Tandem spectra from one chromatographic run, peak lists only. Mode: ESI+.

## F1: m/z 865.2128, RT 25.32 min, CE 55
-----
1. 485.935:100
2. 202.774:94
3. 761.203:90
4. 500.932:89
5. 74.974:83
6. 112.043:81
-----

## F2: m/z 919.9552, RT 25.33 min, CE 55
-----
1. 484.967:100
2. 405.469:95
3. 98.874:95
4. 225.801:85
5. 71.981:82
-----

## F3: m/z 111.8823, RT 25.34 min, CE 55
-----
1. 54.258:100
2. 58.101:96
3. 57.374:95
4. 86.280:90
5. 52.148:73
-----

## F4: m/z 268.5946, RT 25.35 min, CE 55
-----
1. 122.674:100
2. 109.017:85
3. 85.336:83
4. 196.818:80
5. 83.295:77
6. 54.975:69
7. 54.471:64
-----

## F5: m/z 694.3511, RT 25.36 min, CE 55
-----
1. 650.717:100
2. 449.104:95
3. 343.726:85
4. 232.954:83
5. 356.752:83
-----

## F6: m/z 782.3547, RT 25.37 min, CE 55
-----
1. 715.129:100
2. 775.729:89
3. 77.050:88
4. 167.888:83
5. 262.854:79
6. 70.971:65
-----

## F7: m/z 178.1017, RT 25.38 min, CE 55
-----
1. 162.784:100
2. 72.342:100
3. 77.779:100
4. 53.753:97
5. 140.813:97
6. 136.423:95
7. 72.973:92
8. 126.811:90
9. 100.749:89
-----

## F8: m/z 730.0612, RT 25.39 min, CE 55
-----
1. 317.889:100
2. 316.049:93
3. 290.727:92
4. 178.220:85
5. 229.904:85
6. 90.028:84
7. 60.049:72
-----

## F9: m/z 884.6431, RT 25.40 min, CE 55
-----
1. 321.112:100
2. 274.045:82
3. 404.172:78
4. 245.342:77
-----

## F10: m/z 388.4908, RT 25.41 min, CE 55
-----
1. 167.174:100
2. 278.016:89
3. 179.137:80
4. 68.917:79
-----

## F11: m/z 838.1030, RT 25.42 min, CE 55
-----
1. 799.718:100
2. 551.568:92
3. 170.059:78
4. 123.981:76
-----

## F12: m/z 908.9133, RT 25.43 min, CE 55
-----
1. 224.105:100
2. 501.900:84
3. 446.297:82
4. 397.895:82
-----

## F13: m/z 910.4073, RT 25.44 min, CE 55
-----
1. 646.999:100
2. 192.055:97
3. 154.178:92
4. 430.020:88
-----

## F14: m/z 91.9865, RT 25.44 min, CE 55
-----
1. 75.246:100
2. 72.690:98
3. 79.142:97
4. 60.513:87
5. 58.780:82
6. 50.141:80
-----

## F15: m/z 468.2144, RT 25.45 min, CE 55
-----
1. 417.438:100
2. 286.987:94
3. 124.246:89
4. 153.862:84
5. 75.273:83
6. 55.674:76
7. 68.652:75
-----

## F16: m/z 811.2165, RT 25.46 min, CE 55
-----
1. 485.466:100
2. 409.952:91
3. 563.559:86
4. 300.768:84
5. 238.744:82
-----

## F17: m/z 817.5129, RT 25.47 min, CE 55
-----
1. 172.837:100
2. 437.200:97
3. 622.580:96
4. 374.413:95
5. 641.818:91
6. 362.157:86
7. 138.958:83
8. 60.921:78
-----

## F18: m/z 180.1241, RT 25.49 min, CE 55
-----
1. 134.100:100
2. 92.006:90
3. 69.971:83
4. 61.926:71
-----

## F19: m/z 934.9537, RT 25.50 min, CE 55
-----
1. 829.408:100
2. 113.038:90
3. 307.835:87
4. 357.424:86
-----

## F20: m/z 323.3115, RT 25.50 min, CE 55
-----
1. 116.836:100
2. 132.261:90
3. 72.068:83
4. 73.903:79
5. 55.747:74
-----

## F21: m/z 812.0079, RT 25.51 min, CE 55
-----
1. 683.045:100
2. 203.920:98
3. 702.517:97
4. 427.208:95
5. 229.040:93
-----

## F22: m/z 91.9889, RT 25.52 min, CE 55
-----
1. 84.214:100
2. 50.093:93
3. 79.693:92
4. 55.605:92
5. 85.978:92
-----

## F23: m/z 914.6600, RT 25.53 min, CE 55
-----
1. 397.836:100
2. 142.593:99
3. 111.135:94
4. 124.334:92
5. 139.397:91
6. 153.525:87
7. 97.186:84
8. 161.546:81
9. 69.497:79
-----

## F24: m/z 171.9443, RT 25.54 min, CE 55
-----
1. 95.863:100
2. 137.553:98
3. 89.443:96
4. 62.727:95
-----

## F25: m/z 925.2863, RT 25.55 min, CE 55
-----
1. 645.188:100
2. 147.078:96
3. 130.903:86
4. 96.996:80
-----

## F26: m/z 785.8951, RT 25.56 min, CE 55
-----
1. 94.904:100
2. 467.945:88
3. 288.196:72
4. 308.867:67
-----

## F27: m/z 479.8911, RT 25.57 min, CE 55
-----
1. 169.153:100
2. 79.241:95
3. 257.211:95
4. 52.053:86
5. 53.648:83
6. 61.345:80
7. 55.722:80
8. 54.159:79
-----

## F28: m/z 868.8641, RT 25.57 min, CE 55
-----
1. 587.504:100
2. 328.325:85
3. 139.893:81
4. 175.935:81
5. 459.748:76
-----

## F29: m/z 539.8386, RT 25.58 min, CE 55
-----
1. 399.146:100
2. 175.553:99
3. 109.318:93
4. 296.068:92
5. 68.859:90
6. 75.377:88
7. 74.707:87
8. 115.600:86
9. 77.449:77
-----

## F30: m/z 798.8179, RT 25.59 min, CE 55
-----
1. 786.333:100
2. 94.948:99
3. 331.082:94
4. 150.016:92
5. 399.319:92
6. 783.889:91
7. 55.949:84
-----

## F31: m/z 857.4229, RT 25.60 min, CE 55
-----
1. 512.606:100
2. 123.505:98
3. 98.303:96
4. 82.826:89
5. 81.470:88
6. 69.469:88
7. 282.318:86
8. 164.231:84
9. 129.390:82
10. 160.785:81
11. 67.192:77
12. 68.627:74
-----

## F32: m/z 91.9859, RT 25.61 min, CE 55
-----
1. 84.342:100
2. 59.084:97
3. 51.375:91
-----

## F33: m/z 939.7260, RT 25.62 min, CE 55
-----
1. 516.109:100
2. 338.222:95
3. 906.702:88
4. 88.887:87
5. 470.112:84
-----

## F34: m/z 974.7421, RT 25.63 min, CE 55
-----
1. 931.132:100
2. 256.194:86
3. 331.902:86
4. 94.974:82
5. 78.073:72
-----

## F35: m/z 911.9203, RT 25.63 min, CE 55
-----
1. 597.697:100
2. 737.942:99
3. 100.854:90
4. 243.753:85
5. 127.136:78
-----

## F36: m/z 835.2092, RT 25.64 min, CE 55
-----
1. 740.151:100
2. 174.849:94
3. 92.418:93
4. 83.064:81
5. 96.848:76
-----

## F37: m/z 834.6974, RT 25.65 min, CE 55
-----
1. 188.200:100
2. 190.141:92
-----

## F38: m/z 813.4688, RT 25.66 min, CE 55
-----
1. 136.192:100
2. 98.343:100
3. 389.572:94
4. 151.080:92
5. 87.612:90
6. 113.776:90
7. 126.529:85
8. 299.288:84
9. 64.788:82
10. 60.415:77
-----

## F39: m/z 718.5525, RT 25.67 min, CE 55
-----
1. 203.833:100
2. 302.743:95
3. 222.948:94
4. 710.069:90
-----

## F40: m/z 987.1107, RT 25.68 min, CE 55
-----
1. 713.334:100
2. 547.222:94
3. 320.905:91
4. 449.222:84
5. 752.607:84
6. 262.879:73
-----

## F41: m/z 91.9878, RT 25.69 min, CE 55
-----
1. 67.925:100
2. 68.950:100
3. 60.896:94
4. 89.715:90
-----

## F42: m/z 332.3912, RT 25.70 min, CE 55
-----
1. 311.908:100
2. 179.038:95
3. 186.015:92
4. 315.230:90
5. 222.280:78
6. 220.882:73
7. 62.046:71
8. 60.039:71
9. 50.922:68
-----

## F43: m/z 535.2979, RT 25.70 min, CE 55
-----
1. 450.177:100
2. 118.969:83
3. 134.162:81
4. 59.008:66
-----

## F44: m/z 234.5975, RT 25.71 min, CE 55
-----
1. 117.872:100
2. 107.108:100
3. 136.108:99
4. 52.943:86
5. 98.099:85
6. 62.898:82
7. 96.939:79
-----

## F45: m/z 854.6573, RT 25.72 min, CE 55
-----
1. 715.534:100
2. 744.857:89
3. 211.027:87
4. 284.814:75
5. 79.895:71
-----

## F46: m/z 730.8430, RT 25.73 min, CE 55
-----
1. 133.975:100
2. 449.203:96
3. 348.080:91
4. 242.976:83
5. 586.818:82
6. 337.305:78
7. 72.895:65
-----

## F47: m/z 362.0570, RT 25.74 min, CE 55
-----
1. 163.903:100
2. 234.441:94
3. 105.594:93
4. 234.467:85
5. 50.773:74
-----

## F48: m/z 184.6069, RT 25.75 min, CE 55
-----
1. 129.607:100
2. 125.053:93
3. 80.823:86
4. 65.439:86
-----

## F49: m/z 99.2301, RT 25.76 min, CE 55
-----
1. 89.750:100
2. 82.853:90
3. 56.604:83
-----

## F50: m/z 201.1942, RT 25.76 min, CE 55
-----
1. 114.708:100
2. 199.334:76
3. 64.359:76
4. 58.635:69
5. 118.190:62
-----

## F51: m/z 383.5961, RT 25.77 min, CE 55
-----
1. 203.087:100
2. 313.838:94
3. 114.088:86
4. 196.918:85
5. 66.957:79
-----

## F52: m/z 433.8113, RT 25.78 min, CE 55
-----
1. 353.637:100
2. 306.303:95
3. 302.013:86
4. 230.552:85
5. 113.269:79
6. 136.404:75
7. 104.422:73
8. 61.944:65
-----

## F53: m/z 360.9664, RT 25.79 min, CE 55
-----
1. 73.379:100
2. 77.172:89
3. 308.795:79
4. 61.522:74
5. 75.389:72
6. 87.459:70
7. 88.322:70
8. 68.481:67
9. 91.244:64
10. 55.659:63
11. 91.104:62
-----

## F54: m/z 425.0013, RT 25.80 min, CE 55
-----
1. 134.853:100
2. 138.097:79
3. 95.993:79
4. 131.023:77
5. 127.934:77
6. 198.163:77
-----

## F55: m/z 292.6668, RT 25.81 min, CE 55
-----
1. 107.063:100
2. 153.274:96
3. 125.442:90
4. 174.700:89
5. 115.041:88
6. 95.472:84
7. 108.505:82
8. 57.795:77
9. 65.265:73
-----

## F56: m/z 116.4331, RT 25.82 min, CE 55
-----
1. 101.830:100
2. 101.656:90
3. 59.742:75
4. 53.926:72
-----

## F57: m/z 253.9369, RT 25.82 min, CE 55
-----
1. 88.458:100
2. 203.637:89
3. 148.349:84
4. 204.637:81
5. 81.454:79
6. 87.235:79
7. 53.957:73
8. 99.020:73
9. 160.561:71
10. 70.479:68
11. 56.789:66
12. 71.975:65
13. 60.491:65
-----

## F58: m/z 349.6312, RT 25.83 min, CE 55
-----
1. 84.582:100
2. 151.647:93
3. 215.790:76
4. 273.398:74
5. 341.193:72
6. 102.550:68
7. 99.026:67
8. 155.566:66
9. 131.376:66
10. 75.244:65
-----

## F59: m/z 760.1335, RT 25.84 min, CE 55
-----
1. 199.321:100
2. 404.995:91
3. 165.678:82
4. 477.332:77
5. 335.923:77
6. 151.449:73
7. 194.351:72
8. 148.287:70
-----

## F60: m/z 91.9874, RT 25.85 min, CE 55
-----
1. 54.151:100
2. 90.479:84
3. 85.528:82
4. 82.567:80
-----

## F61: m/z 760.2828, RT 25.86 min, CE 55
-----
1. 736.351:100
2. 586.125:98
3. 259.754:91
4. 96.990:82
5. 195.132:76
-----

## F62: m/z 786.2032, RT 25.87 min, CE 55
-----
1. 345.737:100
2. 745.962:96
3. 713.626:93
4. 756.928:89
5. 197.009:88
6. 358.979:86
-----

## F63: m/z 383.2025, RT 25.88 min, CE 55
-----
1. 221.733:100
2. 253.317:88
3. 270.134:84
4. 78.889:75
5. 68.528:71
6. 56.453:65
7. 50.545:61
-----

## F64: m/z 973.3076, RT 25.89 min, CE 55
-----
1. 104.376:100
2. 107.357:86
3. 486.210:84
4. 209.216:83
5. 177.681:76
6. 295.378:74
7. 146.623:71
8. 166.668:71
9. 168.383:71
-----

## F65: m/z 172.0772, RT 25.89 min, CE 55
-----
1. 78.366:100
2. 52.921:95
3. 65.144:93
4. 62.867:89
-----

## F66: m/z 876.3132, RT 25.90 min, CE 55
-----
1. 492.677:100
2. 191.007:95
3. 164.218:94
4. 109.653:88
5. 147.692:83
6. 62.520:73
-----

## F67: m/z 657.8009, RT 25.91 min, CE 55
-----
1. 517.405:100
2. 389.589:95
3. 120.959:84
4. 350.041:83
5. 116.732:78
6. 87.344:75
7. 77.658:73
8. 72.718:69
9. 71.618:64
-----

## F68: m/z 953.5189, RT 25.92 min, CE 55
-----
1. 406.422:100
2. 528.232:92
3. 149.386:89
4. 373.996:85
5. 106.187:81
-----

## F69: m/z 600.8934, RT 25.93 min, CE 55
-----
1. 293.788:100
2. 104.107:97
3. 491.908:91
4. 234.056:90
5. 212.817:78
-----

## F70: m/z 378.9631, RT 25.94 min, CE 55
-----
1. 327.698:100
2. 192.836:92
3. 129.165:80
4. 103.108:74
-----

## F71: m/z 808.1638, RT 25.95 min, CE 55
-----
1. 460.921:100
2. 337.711:78
3. 103.907:76
4. 536.133:74
5. 85.903:73
6. 502.650:72
-----

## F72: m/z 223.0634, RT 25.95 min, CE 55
-----
1. 194.253:100
2. 183.886:96
3. 146.144:94
4. 75.265:90
5. 66.097:89
6. 65.400:89
7. 106.202:88
8. 73.561:84
9. 83.541:83
10. 56.678:79
11. 55.362:75
-----

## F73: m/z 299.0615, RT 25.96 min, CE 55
-----
1. 110.816:100
2. 290.953:96
3. 140.940:87
4. 69.273:86
5. 93.853:83
6. 75.402:83
7. 101.360:79
8. 89.522:79
9. 61.852:75
10. 54.545:69
11. 54.464:68
12. 60.357:66
-----

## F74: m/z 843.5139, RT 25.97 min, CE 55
-----
1. 153.209:100
2. 487.255:100
3. 426.371:97
4. 241.598:89
5. 74.342:83
6. 89.566:79
7. 78.497:78
-----

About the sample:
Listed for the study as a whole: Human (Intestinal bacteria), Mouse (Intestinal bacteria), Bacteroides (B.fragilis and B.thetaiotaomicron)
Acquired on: Thermo Q-Exactive HF
Method: Fmoc-derivatization-LC-HRMS
Time: 24 h
Material: culture medium supernatant
Treatment: 13C-labelled inulin tracer
Data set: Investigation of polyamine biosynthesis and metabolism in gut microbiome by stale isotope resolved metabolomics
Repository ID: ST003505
